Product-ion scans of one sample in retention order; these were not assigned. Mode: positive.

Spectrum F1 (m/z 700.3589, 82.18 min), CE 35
strong (>30%): 571.403
medium (5-30%): 625.412 553.356 393.249 682.507
weak (<5%): 409.170 425.282

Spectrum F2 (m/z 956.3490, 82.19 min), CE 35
strong (>30%): 937.808 785.461 630.645 920.965 653.973 780.405 938.751 558.697 941.553 706.897 808.218 859.164 612.485 789.451 618.835 790.358 919.778 646.760
medium (5-30%): 638.305 908.382 895.115 801.221

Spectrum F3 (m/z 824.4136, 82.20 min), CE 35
strong (>30%): 806.531 805.781
medium (5-30%): 308.066 788.432 694.662 669.605 592.370 481.366 744.545 641.542 384.394 467.847 566.275 500.456 713.583 659.672
weak (<5%): 658.862 749.802 478.291 695.635 499.768 677.420

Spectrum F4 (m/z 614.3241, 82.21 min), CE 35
strong (>30%): 596.480 595.451 554.671
medium (5-30%): 570.323 527.401 553.727 604.442 540.244 307.265 597.512 392.070 383.263 539.263 514.454 460.697 581.648 577.276 549.605 568.403 367.438 395.484 419.404

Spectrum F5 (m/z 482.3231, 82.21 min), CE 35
strong (>30%): 464.382 465.424 184.057

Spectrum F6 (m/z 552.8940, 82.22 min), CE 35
strong (>30%): 374.237 534.258 405.312
medium (5-30%): 506.298 535.385 375.388 403.296 406.181 477.060 404.213
weak (<5%): 507.429 479.392

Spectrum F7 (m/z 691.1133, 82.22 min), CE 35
strong (>30%): 672.466 654.283 633.406
medium (5-30%): 503.457 505.555 673.533 504.864 645.816 473.506 506.737 661.056 612.296 655.572 602.580 420.254 517.673 631.294 494.595 460.373 674.454 659.689 314.354

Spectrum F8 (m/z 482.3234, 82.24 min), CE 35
strong (>30%): 464.412 465.398 184.071

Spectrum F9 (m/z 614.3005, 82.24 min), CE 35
strong (>30%): 595.587 596.405 567.885 597.420 585.547 484.273 522.347 541.012 341.331 483.181 524.331 581.655 578.455 569.654
medium (5-30%): 539.255 237.133 501.208 490.863 476.208 526.450 403.167 309.344

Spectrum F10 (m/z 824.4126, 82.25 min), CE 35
strong (>30%): 806.384 807.502 308.112
medium (5-30%): 788.416 566.423 641.517 695.470 499.365 567.412 659.262 309.178 645.840 481.428 744.573 419.501 789.565 497.481 513.411 403.356 793.337 532.456 771.007

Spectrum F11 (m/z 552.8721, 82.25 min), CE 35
strong (>30%): 374.210 534.348 506.220
medium (5-30%): 405.395 375.388 535.456 423.380 406.308 507.271 544.054 493.442 379.269
weak (<5%): 380.347 525.072

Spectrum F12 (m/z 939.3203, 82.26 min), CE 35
strong (>30%): 802.225 922.547 615.569 598.309 923.750 633.689 811.535
medium (5-30%): 803.451 865.656 793.493 717.801 755.050 794.413 812.623 606.399 820.447 780.856 738.935 819.278 895.325 632.308 452.198

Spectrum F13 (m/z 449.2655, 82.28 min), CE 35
strong (>30%): 337.332 338.385 432.225 431.191
medium (5-30%): 169.020 246.233 391.241 433.243 440.795 417.737 186.993 272.322 414.267 263.203 405.352
weak (<5%): 277.290 429.075 422.361 389.436 403.458 360.184 298.140

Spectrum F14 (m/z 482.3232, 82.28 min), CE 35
strong (>30%): 464.426 465.406 184.048

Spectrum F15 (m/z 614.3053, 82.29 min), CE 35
strong (>30%): 596.648 595.550 597.550 581.364 585.772 540.716
medium (5-30%): 582.556 553.520 441.326 539.169 567.717 409.049 538.011 525.521 425.874 352.367 413.162 466.483 447.267 385.275 458.986 455.298

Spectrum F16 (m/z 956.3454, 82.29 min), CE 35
strong (>30%): 937.435 630.786 938.367 826.839 507.239 663.383
medium (5-30%): 862.680 629.555 900.410 729.284 941.756 697.562 759.529 901.336 698.324 718.464 923.370 880.673 892.619 827.607 808.908 920.075

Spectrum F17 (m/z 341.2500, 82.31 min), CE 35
strong (>30%): 323.317
weak (<5%): 134.970

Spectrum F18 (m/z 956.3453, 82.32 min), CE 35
strong (>30%): 937.547 938.287 571.666 809.691 824.478 919.407 927.742 894.498 736.322 639.921 929.895 779.939
medium (5-30%): 924.924 895.416 630.555 792.796 717.555 869.152 447.132 603.300 808.847 899.211

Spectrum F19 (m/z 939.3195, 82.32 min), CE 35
strong (>30%): 802.407 922.524 598.161 801.614 793.444 633.440 631.688 820.297 681.817 923.719 663.902 634.548 697.282 812.423 775.583
medium (5-30%): 897.734 811.742 772.703 497.317 895.459 456.355 809.646

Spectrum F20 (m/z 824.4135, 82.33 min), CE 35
strong (>30%): 806.365 807.421
medium (5-30%): 308.211 788.347 566.559 548.785 565.942 481.486 747.917 556.472 778.432 789.517 713.503 677.244 453.872 592.678 695.287 414.383 439.538 465.545 770.373 482.563

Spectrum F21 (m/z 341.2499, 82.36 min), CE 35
strong (>30%): 323.301
medium (5-30%): 121.046
weak (<5%): 247.229 135.089

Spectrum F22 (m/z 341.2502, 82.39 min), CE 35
strong (>30%): 323.251
weak (<5%): 120.966 135.094

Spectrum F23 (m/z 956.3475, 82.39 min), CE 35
strong (>30%): 939.878 938.985 782.215
medium (5-30%): 662.636 800.990 899.552 732.309 924.394 938.218 918.436 711.780 783.337 676.151 755.103 657.463 818.453 659.764 774.315 809.875 625.694 925.712 762.438

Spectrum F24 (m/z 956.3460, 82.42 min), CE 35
strong (>30%): 938.350 824.622 881.759 939.489 525.402 853.397 645.150
medium (5-30%): 827.561 620.273 576.244 801.192 693.852 763.422 759.354 464.167 933.458 826.081 519.243 689.247 925.853 658.313 856.182

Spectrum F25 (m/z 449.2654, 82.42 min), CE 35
strong (>30%): 338.383 337.386 432.276 431.212
medium (5-30%): 300.319 169.002 433.357 441.466 272.161 245.127 391.448 422.424 187.000 418.299 390.476
weak (<5%): 408.804 421.399

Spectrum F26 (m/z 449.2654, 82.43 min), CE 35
strong (>30%): 337.307 431.234
medium (5-30%): 430.482 169.032 245.234 263.321

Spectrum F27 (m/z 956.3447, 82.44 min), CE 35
strong (>30%): 938.603 939.582 525.040 649.742 464.458 558.485 701.278 924.318 827.731 782.229 662.966 824.697 792.701 605.612 729.763
medium (5-30%): 828.761 371.152 912.479 921.555 801.115 630.423 647.813

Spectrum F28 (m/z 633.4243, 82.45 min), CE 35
strong (>30%): 597.593 615.608 573.516
medium (5-30%): 288.302 614.795 349.302 459.459 556.695 485.482 476.417 421.445 580.566 613.959 426.413 399.248 538.581 497.906 404.260 437.474 447.487 598.671 601.480

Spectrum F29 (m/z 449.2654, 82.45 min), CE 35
strong (>30%): 338.383 337.292 432.300 431.268
medium (5-30%): 300.338 440.953 168.940 418.211 391.314
weak (<5%): 279.347 389.309

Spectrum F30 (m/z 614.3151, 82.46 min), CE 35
strong (>30%): 596.498 595.558 568.396 361.136
medium (5-30%): 501.588 483.356 412.389 385.014 581.459 460.284 453.414 531.562 371.014 584.162 573.152 354.265 329.972 373.398 484.255 522.476 392.449 408.447

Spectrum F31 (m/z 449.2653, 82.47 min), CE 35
strong (>30%): 337.347 431.135
medium (5-30%): 168.961 263.155
weak (<5%): 245.135

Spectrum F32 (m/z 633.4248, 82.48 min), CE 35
strong (>30%): 597.579 615.573 573.695
medium (5-30%): 288.289 614.580 476.386 349.328 538.569 459.547 580.617 485.415 556.565 447.491 437.440 598.488 613.471 426.453 579.513 421.370 499.413 473.448
weak (<5%): 412.414

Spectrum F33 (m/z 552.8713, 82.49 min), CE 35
strong (>30%): 405.307 534.337 535.489 374.253
medium (5-30%): 406.337 492.986 404.308 376.218 506.450 255.205 507.379 423.243 403.240 477.451 516.372 422.356 487.834 517.501 371.295 351.195 495.311 411.311

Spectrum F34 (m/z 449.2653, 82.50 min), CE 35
strong (>30%): 337.296 431.312
medium (5-30%): 169.053 263.290
weak (<5%): 245.285

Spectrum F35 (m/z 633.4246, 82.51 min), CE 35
strong (>30%): 597.556 615.569 573.693
medium (5-30%): 614.779 288.237 459.287 349.310 538.431 580.662 485.470 556.569 447.370 426.395 421.348 476.578 579.611 475.896 598.482 499.471 473.399 515.568 613.604

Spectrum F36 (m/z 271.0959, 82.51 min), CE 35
strong (>30%): 204.049 203.066

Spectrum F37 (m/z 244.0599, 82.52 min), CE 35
strong (>30%): 226.075 216.097 203.038 198.171 227.124 229.248 188.155 228.191
medium (5-30%): 225.058 160.111 235.105 159.121 154.173 162.176 174.208 197.074 187.047 131.051 201.195 212.031 183.154 200.157

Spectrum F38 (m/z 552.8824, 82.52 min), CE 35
strong (>30%): 405.312 534.334 374.388 535.404
medium (5-30%): 404.498 423.011 477.368 506.253 407.422 493.349 295.349 483.848 543.286 406.228 479.723 393.371 490.201 451.068 403.379 351.355 492.344 436.494

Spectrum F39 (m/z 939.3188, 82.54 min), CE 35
strong (>30%): 800.248 631.567 791.582 801.346
medium (5-30%): 680.289 920.544 792.681 921.491 818.111 632.514 774.509 819.184 773.573 681.281 614.523 863.579 772.177
weak (<5%): 561.101 577.640 613.483 903.469 634.248

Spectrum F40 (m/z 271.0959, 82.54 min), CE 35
strong (>30%): 203.997 203.026

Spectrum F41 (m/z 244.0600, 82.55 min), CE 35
strong (>30%): 226.072 216.047
medium (5-30%): 227.181 202.943 188.148 202.074 225.102 197.834 228.048 159.100 229.269 173.221 199.215 184.096 174.080 132.150 161.930 221.074 200.895 180.928 224.130 186.904

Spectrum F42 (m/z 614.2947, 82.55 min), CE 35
strong (>30%): 596.521 595.793 385.260 567.480 361.053
medium (5-30%): 553.620 578.443 579.551 521.385 501.695 540.242 605.309 582.529 459.866 534.218 371.264 469.972 581.566 568.581 325.077 525.605 580.499

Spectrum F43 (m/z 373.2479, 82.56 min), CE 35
strong (>30%): 356.311 341.301 203.015
medium (5-30%): 313.313 324.251 355.351 338.202 323.387 345.286 330.305 314.391 295.238 220.253 282.250

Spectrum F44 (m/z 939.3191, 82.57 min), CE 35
strong (>30%): 800.211 631.484 791.594 801.246 920.549
medium (5-30%): 680.301 921.690 818.292 632.593 792.604 774.434 819.397 662.239
weak (<5%): 635.431 613.443 773.706 905.753 907.832

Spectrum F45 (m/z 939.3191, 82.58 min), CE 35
strong (>30%): 801.393 632.544 921.510 792.642 631.581
medium (5-30%): 800.485 819.295 802.395 922.627 681.358 680.660 793.625 783.307 774.642 907.326 846.586 773.667 633.715 815.550 585.199 810.543 682.245

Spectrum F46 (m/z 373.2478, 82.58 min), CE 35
strong (>30%): 356.345 341.366 203.127
medium (5-30%): 313.275 324.330 290.260 338.287 323.269 345.244 314.338 330.279 295.264 328.345 282.241 220.013
weak (<5%): 258.184 184.083

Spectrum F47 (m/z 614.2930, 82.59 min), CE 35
strong (>30%): 596.456 595.486 567.802 577.547 361.124 384.909 566.822 478.359
medium (5-30%): 411.402 483.348 597.507 485.578 569.554 513.360 568.457 586.352 371.183 525.431 444.500 599.261 539.376 585.329

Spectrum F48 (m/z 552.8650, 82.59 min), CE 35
strong (>30%): 405.374 534.382 535.232
medium (5-30%): 404.308 423.390 339.003 507.275 451.036 383.406 465.718 508.825 403.428 414.009 299.161 321.081 301.187 516.283 462.760 509.465 511.374 520.168 373.663

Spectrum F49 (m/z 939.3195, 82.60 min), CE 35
strong (>30%): 800.301 791.595 631.508 920.597 801.324
medium (5-30%): 792.615 921.832 680.251 632.600 613.595 818.208 892.954 810.434 863.560 773.378 634.200 819.437 790.971 491.012 760.969 577.951 497.293

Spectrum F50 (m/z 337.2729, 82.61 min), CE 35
strong (>30%): 263.319 245.291 121.071 161.142 175.182 319.259 147.111 109.075 135.087 133.012 149.070
medium (5-30%): 163.199 123.113 189.188 119.052 137.089 151.082 105.000 106.961 320.375 177.120 111.091

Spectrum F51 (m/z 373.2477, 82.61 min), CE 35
strong (>30%): 356.320 341.257
medium (5-30%): 203.035 324.360 313.244 338.359 290.353 295.257 330.312 323.245 314.327 220.139 282.290 296.313
weak (<5%): 328.308

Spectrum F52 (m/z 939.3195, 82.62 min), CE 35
strong (>30%): 801.380 632.695 921.575 792.631
medium (5-30%): 922.557 681.135 631.814 802.454 663.145 903.469 800.559 634.027 793.511 791.526 907.814 818.310 614.533 682.298 846.019 561.251 775.061 698.529

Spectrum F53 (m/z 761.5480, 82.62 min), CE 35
strong (>30%): 743.370 593.590 409.369
medium (5-30%): 531.467 715.248 434.402 744.467 615.660 519.321 559.167 641.013 507.102 435.281 646.862 592.701 490.872 499.271 583.471 340.270 607.836 701.409 258.113

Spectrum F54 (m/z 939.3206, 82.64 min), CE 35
strong (>30%): 801.275 632.589 792.594 631.586 921.688
medium (5-30%): 802.247 922.791 908.498 810.569 539.376 663.255 791.677 755.315 636.851 883.324 623.706 815.097 615.387 558.213 533.305 773.105 681.634

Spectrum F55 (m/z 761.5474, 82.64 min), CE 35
strong (>30%): 743.647 409.270 593.663 744.723 742.828 519.469 532.396 547.366
medium (5-30%): 567.564 587.460 615.649 551.370 573.722 589.452 593.055 678.959 702.728 721.417 353.337 524.370 579.518 578.495

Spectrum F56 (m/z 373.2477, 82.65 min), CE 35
strong (>30%): 356.354 341.274 203.055
medium (5-30%): 324.288 313.280 357.295 342.392 314.244 338.307 290.220 330.154 323.257 345.339 325.306 220.102 339.285 282.222 296.213
weak (<5%): 295.233 204.073 328.317

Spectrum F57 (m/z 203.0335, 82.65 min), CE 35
strong (>30%): 175.999
medium (5-30%): 148.065 159.962 162.039 186.000 132.018 163.075 189.095 158.091 175.044
weak (<5%): 146.955 131.142

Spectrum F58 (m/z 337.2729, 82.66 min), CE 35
strong (>30%): 263.228 245.215 161.048 121.002 133.099 135.026 147.018 109.021 163.176 319.171 149.174 119.104 189.231 175.178 123.025
medium (5-30%): 107.061 137.042 105.046 320.327 179.134 151.094 177.172

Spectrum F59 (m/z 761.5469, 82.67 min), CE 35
strong (>30%): 743.498 409.364 593.450 519.347 744.528 726.123 547.674 634.794
medium (5-30%): 577.734 700.411 531.645 345.227 688.075 499.443 419.870 436.338 501.223 551.149 747.248 569.589 360.322 575.580

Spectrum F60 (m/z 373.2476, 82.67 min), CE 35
strong (>30%): 356.316 341.290 357.306 203.078
medium (5-30%): 324.275 313.287 342.318 314.268 338.284 339.284 325.391 323.297 290.261 345.284 330.281 302.333 282.255
weak (<5%): 295.176 296.288 220.065 204.139 328.271

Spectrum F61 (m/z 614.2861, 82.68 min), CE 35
strong (>30%): 595.340 596.344 581.672 412.103 585.859
medium (5-30%): 441.758 568.355 411.242 604.326 539.851 361.445 569.113 502.612 551.273 478.022 545.612 501.460 393.055 500.393 478.715 325.266 573.702

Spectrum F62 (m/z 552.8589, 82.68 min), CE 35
strong (>30%): 535.283 405.360 534.385 518.427 507.528
medium (5-30%): 404.467 493.368 422.246 403.376 536.294 495.072 517.247 417.337 484.034 376.213 428.179 476.355 482.096 424.206 477.540 506.280 521.607

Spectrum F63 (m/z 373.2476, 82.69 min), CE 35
strong (>30%): 356.315 341.299 203.083
medium (5-30%): 357.384 313.252 324.306 342.290 355.428 314.257 290.225 338.317 325.371 323.284 330.301 295.222 339.312 220.178 282.224
weak (<5%): 302.255 296.229 204.140

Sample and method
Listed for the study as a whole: Petroselinum crispum, blank sample
Instrument: LTQ-FT (Thermo Fisher Scientific)
Sample: cultivar: Paramount; organism: Petroselinum crispum; tissue: root; treatment: cultivation shelf grown
Dataset: LC-MS analysis of parsley
